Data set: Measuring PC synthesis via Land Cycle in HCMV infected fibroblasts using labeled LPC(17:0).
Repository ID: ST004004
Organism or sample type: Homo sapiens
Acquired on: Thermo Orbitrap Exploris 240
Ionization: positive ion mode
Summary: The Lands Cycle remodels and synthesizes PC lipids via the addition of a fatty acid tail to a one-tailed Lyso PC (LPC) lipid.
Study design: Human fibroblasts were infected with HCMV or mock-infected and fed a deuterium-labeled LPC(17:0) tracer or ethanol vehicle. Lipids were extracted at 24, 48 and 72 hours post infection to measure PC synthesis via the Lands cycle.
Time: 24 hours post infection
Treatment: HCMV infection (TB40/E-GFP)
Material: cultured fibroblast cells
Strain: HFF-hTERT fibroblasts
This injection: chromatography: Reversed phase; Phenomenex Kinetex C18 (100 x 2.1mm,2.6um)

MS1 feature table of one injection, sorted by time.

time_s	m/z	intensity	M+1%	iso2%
337	427.2902	1.2e5	-	-
337	400.3422	1.2e5	-	-
337	812.5834	1.2e5	-	-
337	384.3279	1.1e5	-	-
337	455.3145	1.0e5	-	-
337	694.6166	9.7e4	-	-
337	418.3887	9.7e4	-	-
337	228.9652	8.8e4	-	-
337	768.6505	8.7e4	-	-
337	465.3162	8.1e4	-	-
337	797.7198	8.0e4	-	-
337	363.2529	7.1e4	-	-
338	486.4322	6.4e5	26	-
338	443.2679	3.7e5	22	-
338	449.3407	3.3e5	-	-
338	327.3257	2.0e5	-	-
338	296.2945	1.8e5	-	-
338	533.2368	1.8e5	-	-
338	511.2552	1.6e5	-	-
338	443.3889	1.6e5	-	-
338	465.2496	1.5e5	-	-
338	693.6131	1.2e5	-	-
338	472.2854	1.2e5	-	-
338	464.2640	1.0e5	-	-
338	504.4426	9.6e4	-	-
338	520.3631	9.5e4	-	-
338	568.1912	9.2e4	-	-
338	428.3226	8.9e4	-	-
338	311.2943	8.9e4	-	-
338	298.3103	8.5e4	-	-
338	642.3421	8.2e4	-	-
338	490.3159	7.4e4	-	-
338	624.6301	7.2e4	-	-
338	448.2691	7.0e4	-	-
338	907.2584	6.9e4	-	-
338	835.2369	6.7e4	-	-
338	440.3582	6.5e4	-	-
338	574.3159	6.3e4	-	-
338	372.1007	6.2e4	-	-
339	816.6392	1.7e5	-	-
